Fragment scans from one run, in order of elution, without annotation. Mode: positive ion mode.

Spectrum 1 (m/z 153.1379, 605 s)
mass = np.array([96.0674, 43.0178, 106.0626, 109.0792, 96.1013, 69.0427, 98.1010, 82.9004, 143.8868, 111.0639, 96.1272, 143.9169, 148.8725, 138.0779])
y = np.array([100, 54, 49, 48, 17, 16, 13, 9, 8, 8, 7, 6, 6, 6])

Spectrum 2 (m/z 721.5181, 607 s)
mass = np.array([59.0611, 397.2769, 397.3333, 347.2792, 59.9191, 243.0199, 625.6176, 244.1827, 448.0814, 200.7981, 298.1570, 394.2043, 389.2155, 363.3998, 186.8302, 234.0074, 616.4244, 479.6980, 326.6777, 159.0472, 60.0599, 80.9815, 394.7404])
y = np.array([100, 31, 6, 4, 3, 3, 3, 2, 2, 2, 2, 2, 2, 2, 2, 2, 2, 2, 2, 2, 2, 2, 2])

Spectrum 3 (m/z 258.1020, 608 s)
mass = np.array([106.0643, 258.1020, 93.0561, 186.0580, 240.0822, 240.2672, 185.9441, 43.0393, 240.1112, 239.9619, 140.0013, 222.0781, 168.0533, 176.7936, 49.9664, 245.9658, 62.9080, 255.8647, 241.1518])
y = np.array([100, 57, 51, 38, 18, 10, 8, 8, 7, 7, 6, 6, 6, 5, 4, 4, 4, 4, 4])

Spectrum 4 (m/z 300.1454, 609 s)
mass = np.array([300.1447, 106.0653, 80.0479, 69.0459, 172.1061, 93.0549, 193.0762, 43.0543, 282.1436, 106.1175, 105.9385, 175.0953, 59.0281, 108.0397, 69.0803, 259.8246, 180.8729, 80.0953, 127.9183, 237.9698, 264.1060, 108.0755, 229.9573, 294.3173])
y = np.array([100, 85, 16, 13, 13, 10, 10, 10, 7, 7, 5, 4, 4, 3, 3, 3, 3, 3, 3, 3, 3, 3, 3, 2])

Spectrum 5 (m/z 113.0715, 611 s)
mass = np.array([69.0447, 41.0381, 81.2973, 79.1418, 53.0958, 75.6451, 56.7432, 67.3388, 82.4303, 47.3464, 89.2081])
y = np.array([100, 34, 8, 8, 8, 8, 7, 7, 7, 7, 7])

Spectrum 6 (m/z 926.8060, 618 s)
mass = np.array([45.0450, 69.0457, 46.0652, 107.0783, 601.4929, 654.8085, 59.0641])
y = np.array([100, 10, 10, 5, 3, 2, 2])

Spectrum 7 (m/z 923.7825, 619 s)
mass = np.array([69.0438, 923.7837, 175.1415, 577.5194, 578.5212, 217.1432, 133.0985, 622.7476, 625.5067, 45.0463, 603.5541, 135.0813, 51.0001, 189.1296])
y = np.array([100, 12, 5, 5, 5, 4, 4, 3, 3, 2, 2, 2, 2, 2])

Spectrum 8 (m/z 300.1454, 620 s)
mass = np.array([300.1418, 106.0628, 208.0634, 168.0446, 282.1278, 150.0348, 108.9721, 270.0890, 108.0762, 176.0173, 81.0708, 236.0955, 81.0868, 264.1219, 134.0048, 224.0636, 168.1344, 146.0959, 264.1636, 139.1328, 81.1164, 142.9048])
y = np.array([100, 69, 13, 12, 12, 9, 9, 8, 8, 8, 7, 6, 5, 4, 4, 3, 3, 3, 3, 3, 3, 3])

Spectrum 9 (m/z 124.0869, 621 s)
mass = np.array([124.0887, 42.0364, 83.0570, 112.1008])
y = np.array([100, 85, 60, 18])

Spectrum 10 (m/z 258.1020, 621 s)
mass = np.array([106.0644, 93.0559, 186.0589, 106.0955, 91.0577, 240.0911, 180.0457, 222.0717, 106.1245, 133.0215, 80.0487, 122.0616, 237.7387, 111.9731, 220.8769, 217.0430])
y = np.array([100, 39, 26, 15, 8, 7, 6, 5, 3, 3, 3, 3, 2, 2, 2, 2])

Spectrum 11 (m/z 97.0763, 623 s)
mass = np.array([56.0504, 97.0772, 42.0355, 56.0782, 81.9088])
y = np.array([100, 56, 32, 14, 5])

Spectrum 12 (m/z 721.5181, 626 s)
mass = np.array([59.0616, 397.2606, 461.8763, 309.1973, 656.0339, 685.6373, 88.9734, 137.0205, 388.1474, 48.0042, 416.0653, 481.5116])
y = np.array([100, 10, 5, 5, 5, 3, 3, 3, 2, 2, 2, 2])

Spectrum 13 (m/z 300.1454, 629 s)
mass = np.array([106.0653, 93.0552, 282.1333, 270.0922, 78.0328, 188.0956, 231.0910, 275.0655, 92.0566, 93.1199, 93.1017, 231.9389, 106.1219, 130.1235, 241.2600, 61.0064, 146.0602, 249.1745])
y = np.array([100, 56, 29, 18, 18, 11, 8, 6, 5, 5, 5, 4, 4, 4, 3, 3, 3, 3])

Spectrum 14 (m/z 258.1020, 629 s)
mass = np.array([106.0660, 108.0774, 186.0596, 123.0551, 69.0492, 93.0591, 45.0432, 224.0477, 106.1375, 222.0746, 66.0473, 107.1164, 133.0106, 240.0857, 155.8188, 45.0584, 80.9460, 89.1269, 181.8704, 231.2218])
y = np.array([100, 42, 40, 23, 20, 17, 16, 11, 7, 7, 7, 6, 5, 5, 5, 5, 4, 4, 3, 3])

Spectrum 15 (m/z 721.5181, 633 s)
mass = np.array([59.0613, 397.2793, 607.3917, 196.0394, 423.3837, 663.4466, 42.0308, 425.4021, 397.3653, 42.0441, 706.7293, 319.1020, 357.8241, 347.2790, 196.0704, 639.8688, 45.0206, 379.7640, 623.9518, 323.8862])
y = np.array([100, 41, 10, 6, 5, 5, 4, 4, 3, 3, 3, 3, 2, 2, 2, 2, 2, 2, 2, 2])

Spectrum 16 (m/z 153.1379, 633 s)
mass = np.array([96.0663, 83.0587, 137.1058, 98.0936, 52.9489, 56.0494, 56.0717, 137.1411, 111.1121, 148.8705, 61.0584])
y = np.array([100, 68, 60, 30, 27, 22, 18, 11, 10, 10, 9])

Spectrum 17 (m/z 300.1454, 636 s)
mass = np.array([300.1461, 106.0643, 282.1302, 93.0557, 168.0451, 210.1907, 107.0741, 45.0340, 147.0305, 264.1230, 242.0674, 65.0391, 187.0194, 62.0635, 208.0563, 65.0674, 45.0657, 93.0805, 175.1667, 207.2637, 59.0607, 189.2169, 169.2207, 189.9128, 252.7140, 231.0033, 168.1940, 66.9151])
y = np.array([100, 100, 20, 16, 11, 10, 10, 10, 7, 7, 7, 7, 7, 6, 5, 4, 4, 4, 4, 3, 3, 3, 3, 3, 3, 3, 3, 2])

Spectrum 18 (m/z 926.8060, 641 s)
mass = np.array([69.0432, 629.5539, 599.5018, 926.8109, 909.7900, 627.5305, 45.0464, 261.2267, 630.5374, 599.6273, 99.0779, 601.5257, 195.0345, 629.6747, 70.0548, 206.1985, 630.9376, 577.5308, 69.1023, 174.8138, 372.0902, 345.2906, 891.7841, 189.1604, 598.5262, 632.0272, 513.2346, 909.9735])
y = np.array([100, 75, 46, 29, 25, 13, 12, 11, 9, 9, 8, 8, 8, 6, 6, 5, 5, 5, 4, 4, 4, 4, 3, 3, 3, 3, 3, 3])

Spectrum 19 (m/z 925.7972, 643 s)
mass = np.array([69.0434, 629.5481, 193.1592, 601.5184, 769.6605, 700.1252, 591.3424, 891.7776, 703.4112, 907.5872, 468.8041, 217.8143, 876.2477, 140.0696, 146.0534, 630.5339, 572.1329, 435.1092, 863.3391, 86.0361, 344.1505, 226.7545, 104.1292, 202.9111, 508.2024, 418.5064, 375.0226, 174.0720])
y = np.array([100, 31, 13, 8, 7, 6, 6, 6, 6, 5, 4, 4, 4, 4, 4, 4, 4, 4, 4, 4, 3, 3, 3, 3, 3, 3, 3, 3])

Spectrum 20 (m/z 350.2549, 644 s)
mass = np.array([115.0931, 115.0578, 87.0629, 117.0719, 171.1243, 59.0612, 88.0525, 115.0167, 143.0830, 332.1096, 59.0361, 150.1297, 320.0164, 55.0735, 187.2155, 320.1089, 246.9886])
y = np.array([100, 53, 43, 40, 36, 28, 18, 17, 13, 10, 8, 7, 6, 6, 5, 5, 5])

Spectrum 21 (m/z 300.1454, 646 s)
mass = np.array([106.0625, 93.0559, 43.0556, 242.1009, 258.0906, 45.0361, 282.1228, 149.0425, 232.7606, 282.2473, 213.8643, 297.7994, 242.1800, 238.0576, 130.1490, 108.9545, 213.0251, 252.0753, 212.0871])
y = np.array([100, 48, 12, 12, 8, 7, 6, 5, 3, 3, 3, 3, 3, 3, 3, 3, 3, 3, 3])

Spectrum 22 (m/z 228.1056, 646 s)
mass = np.array([106.0657, 186.0570, 228.1027, 150.0365, 168.0491, 185.0429, 84.9548, 106.1197, 75.9236, 220.1091, 159.8012, 196.0617, 154.0666])
y = np.array([100, 69, 50, 18, 18, 16, 12, 5, 3, 3, 3, 3, 3])

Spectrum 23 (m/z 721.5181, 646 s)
mass = np.array([59.0599, 397.2722, 302.2171, 223.1954, 302.2562, 414.8600, 663.8375, 185.8264])
y = np.array([100, 20, 10, 6, 4, 3, 2, 2])

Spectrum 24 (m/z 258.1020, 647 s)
mass = np.array([106.0640, 240.0794, 93.0546, 186.0605, 133.0189, 198.9096, 98.0589, 94.0587, 106.1141, 93.0823, 91.0573, 93.1287, 186.1080, 213.8645, 240.1456, 121.0295, 53.0749, 164.0998])
y = np.array([100, 27, 24, 15, 12, 10, 8, 6, 5, 5, 4, 3, 3, 3, 3, 2, 2, 2])

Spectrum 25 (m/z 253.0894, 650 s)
mass = np.array([59.0609, 116.9659, 42.0344, 43.0558, 90.9169, 233.7876, 90.9428, 69.0467, 161.1261, 103.0165, 70.0861, 114.0988, 84.0076, 146.1922, 161.0902, 70.0611, 241.1791])
y = np.array([100, 21, 13, 13, 9, 5, 4, 4, 3, 3, 3, 3, 3, 3, 2, 2, 2])

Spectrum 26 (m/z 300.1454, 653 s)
mass = np.array([300.1416, 106.0646, 85.1018, 93.0586, 208.0575, 282.1370, 80.0473, 186.0564, 252.0840, 45.0354, 236.0880, 254.0869, 294.2234, 108.0839, 80.0737, 270.0991, 59.0332, 236.1202, 91.0350, 46.9049, 282.2086, 179.1783, 169.1043, 221.2609])
y = np.array([100, 54, 15, 12, 10, 9, 8, 7, 7, 7, 4, 3, 3, 2, 2, 2, 2, 2, 2, 2, 2, 2, 2, 2])

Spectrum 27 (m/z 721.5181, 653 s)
mass = np.array([59.0618, 397.2815, 320.8651, 216.9243, 231.1084, 716.8722, 608.7938, 265.8663, 334.0489, 405.4692, 718.4843, 141.1184, 357.1208, 644.0303, 405.3449, 489.5737, 86.0540, 464.2873, 417.7070, 178.8927, 376.7393, 565.1057, 148.0944, 234.0459, 694.0408, 500.9632, 529.3015])
y = np.array([100, 34, 7, 5, 4, 4, 4, 3, 3, 3, 3, 3, 3, 3, 3, 3, 3, 3, 3, 3, 3, 3, 3, 3, 3, 3, 2])

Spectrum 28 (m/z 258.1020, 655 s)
mass = np.array([106.0655, 93.0545, 65.0417, 133.0235, 168.0375, 65.0640, 133.1024, 186.0493, 148.0660, 93.0959, 160.0533, 128.0351, 168.1045, 184.1013, 242.7416, 214.8651, 163.1004, 223.1270, 192.1285, 241.0445])
y = np.array([100, 42, 17, 10, 8, 8, 8, 8, 7, 6, 5, 5, 5, 4, 4, 4, 4, 4, 4, 3])

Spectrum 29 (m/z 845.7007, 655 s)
mass = np.array([845.6960, 795.3087, 45.0468, 246.2184, 125.0903, 726.2145, 658.2428, 499.4223, 628.4365, 474.4538, 458.4514, 535.1592, 217.9069, 753.6641, 180.2238, 469.8483, 828.3856, 464.1108, 329.7075, 522.8334, 46.0587, 707.9133, 158.0275])
y = np.array([100, 20, 17, 15, 14, 13, 9, 8, 8, 8, 7, 7, 7, 7, 6, 6, 6, 6, 6, 6, 6, 6, 5])

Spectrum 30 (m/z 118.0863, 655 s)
mass = np.array([58.0641, 118.0835, 59.3329, 74.1611, 90.1162, 49.3915, 76.6927, 43.3930, 60.7042])
y = np.array([100, 32, 19, 12, 8, 8, 8, 7, 7])

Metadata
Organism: Mus musculus
Method: Q-TOF positive mode, MS/MS, CSH column
Project: Metabolomics Workbench ST000321 - GNPS - Effects of LGG on current drinkers gut metabolism
